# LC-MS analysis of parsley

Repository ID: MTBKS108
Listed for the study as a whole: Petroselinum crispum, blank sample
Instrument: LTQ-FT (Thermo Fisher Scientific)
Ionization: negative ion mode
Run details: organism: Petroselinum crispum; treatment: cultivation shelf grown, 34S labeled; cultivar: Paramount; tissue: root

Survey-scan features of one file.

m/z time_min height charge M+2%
892.494 11.02 1.8e4 - -
976.456 11.02 1.6e4 - -
434.801 11.02 1.5e4 - -
860.547 11.02 1.4e4 - -
325.142 11.02 1.4e4 - -
992.430 11.02 1.3e4 - -
288.860 11.02 1.3e4 - -
472.757 11.05 6.2e4 - -
708.667 11.05 5.9e4 - -
388.796 11.05 5.7e4 - -
624.706 11.05 5.6e4 - -
540.744 11.05 5.3e4 - -
876.589 11.05 5.1e4 - -
692.693 11.05 4.1e4 - -
558.717 11.05 4.0e4 - -
878.588 11.05 3.7e4 - -
608.732 11.05 3.6e4 - -
456.783 11.05 3.6e4 - -
642.677 11.05 3.4e4 - -
884.542 11.05 3.1e4 - -
816.554 11.05 3.0e4 - -
710.663 11.05 2.8e4 - -
626.704 11.05 2.6e4 - -
868.568 11.05 2.6e4 - -
952.530 11.05 2.6e4 - -
1012.565 11.05 2.6e4 - -
900.517 11.05 2.6e4 - -
844.643 11.05 2.5e4 - -
700.645 11.05 2.4e4 - -
802.578 11.05 2.2e4 - -
440.809 11.05 1.8e4 - -
345.468 11.05 1.6e4 - -
984.479 11.05 1.5e4 - -
724.640 11.08 5.8e4 - -
892.564 11.08 4.3e4 - -
792.628 11.08 4.3e4 - -
860.616 11.08 3.6e4 - -
944.577 11.08 3.5e4 - -
810.600 11.08 3.5e4 - -
348.896 11.08 3.4e4 - -
962.550 11.08 3.4e4 - -
726.638 11.08 3.3e4 - -
1028.542 11.08 3.3e4 - -
1046.512 11.08 2.9e4 - -
976.525 11.08 2.9e4 - -
776.654 11.08 2.9e4 - -
794.626 11.08 2.7e4 - -
614.152 11.08 2.7e4 - -
894.563 11.08 2.6e4 - -
946.575 11.08 2.3e4 - -
1030.539 11.08 2.3e4 - -
552.738 11.08 2.1e4 - -
694.690 11.08 1.9e4 - -
862.614 11.08 1.9e4 - -
368.499 11.08 1.3e4 - -
668.904 11.11 3.2e4 - -
500.845 11.11 2.3e4 - -
768.702 11.14 7.1e4 1 73
333.059 11.14 6.0e4 - -
364.869 11.14 5.9e4 - -
854.662 11.14 5.4e4 - -
938.623 11.14 5.1e4 - -
534.791 11.14 4.7e4 - -
836.689 11.14 4.2e4 - -
594.868 11.14 3.6e4 - -
920.652 11.14 3.6e4 - -
298.880 11.14 3.6e4 - -
280.908 11.14 3.5e4 - -
584.806 11.14 3.1e4 - -
658.733 11.14 2.7e4 - -
1120.523 11.14 2.6e4 - -
1106.548 11.14 2.6e4 - -
835.644 11.14 2.2e4 - -
752.866 11.14 2.1e4 - -
692.727 11.14 2.1e4 - -
872.632 11.14 1.9e4 - -
750.682 11.14 1.7e4 - -
264.935 11.14 1.6e4 - -
970.667 11.14 1.5e4 - -
521.097 11.14 1.4e4 - -
466.803 11.18 7.4e4 - -
618.751 11.18 6.8e4 - -
516.819 11.18 6.5e4 - -
936.625 11.18 6.2e4 - -
786.674 11.18 6.2e4 - -
968.573 11.18 5.8e4 - -
1052.535 11.18 5.7e4 - -
954.595 11.18 5.7e4 - -
603.003 11.18 5.5e4 - -
686.738 11.18 5.3e4 - -
970.571 11.18 5.2e4 - -
1036.561 11.18 4.8e4 - -
510.907 11.18 4.5e4 - -
1020.587 11.18 4.3e4 - -
1038.560 11.18 4.2e4 - -
686.964 11.18 4.1e4 - -
752.729 11.18 4.1e4 - -
602.778 11.18 3.9e4 - -
1054.534 11.18 3.9e4 - -
668.767 11.18 3.8e4 - -
